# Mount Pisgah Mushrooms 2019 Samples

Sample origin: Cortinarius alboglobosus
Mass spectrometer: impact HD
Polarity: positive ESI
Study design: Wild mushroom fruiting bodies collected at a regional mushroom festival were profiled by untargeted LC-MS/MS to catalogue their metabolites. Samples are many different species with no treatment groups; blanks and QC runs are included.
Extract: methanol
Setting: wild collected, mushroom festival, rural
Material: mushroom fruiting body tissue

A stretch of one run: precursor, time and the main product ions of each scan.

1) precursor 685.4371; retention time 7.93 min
123.0182 7
137.0330 6
176.0459 15
181.0620 7
193.0645 4
195.0836 6
211.0744 9
239.1138 4
251.1060 5
263.2221 5
282.2621 4
283.2765 4
310.3003 4
381.1707 4
391.3099 5
575.5052 8
622.0234 8
643.5590 5
682.6594 5
683.3300 6
683.5252 9
683.6235 15
685.4374 100

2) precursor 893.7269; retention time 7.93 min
176.0475 6
255.0677 3
277.2074 3
319.2129 12
325.1451 3
335.1708 3
360.9923 3
437.1796 3
613.4774 5
637.4801 10
638.4904 7
717.4497 3
739.4291 3
763.4282 4
764.4388 3
833.5961 3
834.6095 3
889.7021 3
891.7088 11
893.7266 100

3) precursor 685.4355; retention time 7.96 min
162.0289 4
176.0477 3
251.1103 6
295.1432 3
307.1434 4
309.1277 3
311.2917 4
365.0987 4
369.1765 4
575.4988 13
622.0211 8
682.3386 4
683.4413 8
683.5535 5
683.6354 10
685.4359 100

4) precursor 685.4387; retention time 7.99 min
123.0540 4
137.0375 3
181.0635 6
184.9603 3
221.0939 5
300.2902 3
311.1714 3
327.3232 4
357.1481 4
575.5000 9
622.0313 12
683.2704 3
683.3235 4
683.5634 4
683.6367 11
685.4365 100

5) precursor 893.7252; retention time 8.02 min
123.0150 3
137.0336 3
184.0526 5
237.0996 3
319.2120 10
461.1954 3
527.0863 3
597.4915 5
598.4963 3
613.4863 5
614.4930 3
624.5043 3
637.4869 9
638.4791 4
723.5076 2
739.4393 3
763.4279 3
890.4910 3
891.7045 12
893.7268 100

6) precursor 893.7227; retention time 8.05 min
149.1070 3
319.2128 6
421.2248 3
575.4954 4
576.5040 3
613.4703 4
637.4807 12
638.4808 4
739.4320 4
890.6973 4
891.7191 12
892.0558 3
893.7228 100

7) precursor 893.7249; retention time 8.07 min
123.0171 3
176.0472 4
319.2144 11
437.1670 3
461.2090 3
613.4844 3
614.4779 4
637.4874 6
638.4778 6
890.7016 5
891.4434 3
891.7103 13
893.7228 100

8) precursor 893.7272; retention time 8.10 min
109.0727 2
137.0299 3
165.0690 3
176.0450 3
319.2110 6
439.2245 3
459.2124 2
528.8087 2
587.5474 3
599.5345 3
613.4865 3
625.5182 3
637.4836 5
638.4741 5
889.7679 2
891.7036 7
893.7272 100

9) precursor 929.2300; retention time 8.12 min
167.0337 3
226.0280 2
241.0880 2
299.0479 3
300.0442 3
341.1930 3
345.1421 2
355.0679 3
356.0595 4
357.0571 4
359.0161 4
359.0537 2
371.0920 3
373.0901 4
430.0814 3
431.0789 2
739.4303 3
740.4229 3
804.5541 2
925.7914 6
926.8684 2
927.6810 4
929.2309 100

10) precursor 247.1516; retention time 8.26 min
88.0468 5
102.0621 6
107.0327 6
124.0616 100
135.0423 6
148.0642 27
165.0922 8
228.2148 7

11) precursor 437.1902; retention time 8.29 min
115.0476 5
162.0287 5
176.0448 9
193.0644 9
231.0484 5
235.1198 7
237.0967 6
242.9308 6
249.1660 6
267.1147 5
295.1070 5
303.1073 5
309.1132 6
349.1931 5
435.1938 13
435.2365 9
435.2624 11
437.1904 100

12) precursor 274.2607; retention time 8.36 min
88.0457 13
102.0630 5
105.0428 4
106.0588 15
148.0603 4
155.0646 4
191.0638 3
205.0879 4
230.1248 3
231.1083 3
254.2345 4
256.2481 13
274.2597 100

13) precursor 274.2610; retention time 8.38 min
70.0333 3
86.0304 3
88.0481 6
102.0634 5
105.0428 4
106.0591 13
203.0678 2
218.0928 3
256.2502 15
274.2608 100

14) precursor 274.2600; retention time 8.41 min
88.0462 15
106.0600 11
184.9612 4
191.0650 4
230.1204 3
230.2324 3
254.2293 3
256.2486 22
257.2450 3
274.2598 100

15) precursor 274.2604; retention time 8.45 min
88.0445 13
91.0251 4
102.0636 10
103.0698 3
105.0428 5
106.0591 11
107.0402 3
177.0687 3
179.0641 5
191.0694 9
203.0670 3
230.1236 3
230.2290 7
254.2341 6
256.2477 20
274.2599 100

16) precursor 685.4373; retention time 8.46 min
685.4366 100

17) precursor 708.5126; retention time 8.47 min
176.0443 4
437.1895 4
439.1949 14
440.2107 5
495.2627 73
496.2639 27
497.2676 5
551.3275 100
552.3289 44
553.3319 8
607.3897 96
608.3915 42
609.3967 7
663.4545 79
664.4608 37
665.4593 10
705.4134 3
708.5138 3

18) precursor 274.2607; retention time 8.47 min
88.0455 8
102.0626 5
105.0424 3
106.0589 9
191.0638 5
218.0868 5
230.2325 3
254.2323 7
256.2488 17
272.1327 3
274.2596 100

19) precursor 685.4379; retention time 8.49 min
685.4374 100

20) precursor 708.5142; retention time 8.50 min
176.0452 3
439.1975 12
440.2042 5
495.2627 71
496.2683 23
497.2756 3
551.3277 94
552.3293 35
553.3347 7
607.3904 100
608.3934 45
609.3978 9
663.4548 76
664.4598 40
665.4646 7
708.5154 4

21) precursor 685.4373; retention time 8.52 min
685.4374 100

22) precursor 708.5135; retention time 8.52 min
439.1998 13
440.2010 4
495.2624 83
496.2677 26
497.2680 4
551.3264 94
552.3288 40
553.3345 6
607.3904 100
608.3931 43
609.3992 10
663.4537 78
664.4560 38
665.4624 12

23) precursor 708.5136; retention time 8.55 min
176.0478 5
383.1277 3
439.1979 17
440.2039 4
495.2617 77
496.2654 25
497.2678 6
551.3265 100
552.3310 39
553.3312 10
607.3888 79
608.3950 38
609.3914 5
663.4550 59
664.4568 27
665.4604 5

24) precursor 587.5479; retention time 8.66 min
123.0156 1
133.9965 2
137.0321 2
162.0283 5
176.0506 3
210.0298 2
251.0729 2
282.2672 1
325.1488 2
403.3045 1
527.1832 1
584.2839 2
585.2756 2
585.4423 2
585.5379 2
587.5483 100

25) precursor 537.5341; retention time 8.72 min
281.2831 17
282.2665 100
283.2698 21
299.2925 19
300.2946 5
537.5328 4

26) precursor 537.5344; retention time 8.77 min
176.0448 8
184.9604 4
281.2808 12
282.2660 100
283.2700 18
299.2932 21
300.2970 4

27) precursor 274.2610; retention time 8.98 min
70.0330 5
82.9143 3
88.0466 10
100.0475 5
105.0427 5
106.0606 13
191.0672 7
203.0705 4
204.0739 3
212.2186 3
218.0920 5
230.1247 5
230.2276 4
231.1257 3
231.2348 3
254.2333 8
256.2487 16
274.2608 100

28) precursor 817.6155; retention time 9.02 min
137.0815 1
176.0501 2
179.0511 1
197.0562 2
226.9327 2
339.1343 1
351.1624 1
814.6990 2
814.7457 1
815.5605 1
815.7198 4
817.6160 100

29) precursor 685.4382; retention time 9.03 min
137.0329 4
176.0456 12
190.0260 3
193.0645 3
264.2572 3
282.2650 4
300.2750 4
315.1165 3
369.1384 2
501.2030 3
666.6439 7
667.6445 4
683.3007 3
683.3725 5
683.6033 4
685.4376 100

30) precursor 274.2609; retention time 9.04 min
70.0333 6
88.0464 12
91.0248 2
102.0645 4
106.0613 6
117.0454 6
178.0597 3
203.0662 3
212.2220 3
218.0948 7
230.1256 2
230.2301 4
254.2340 6
256.2513 14
274.2618 100
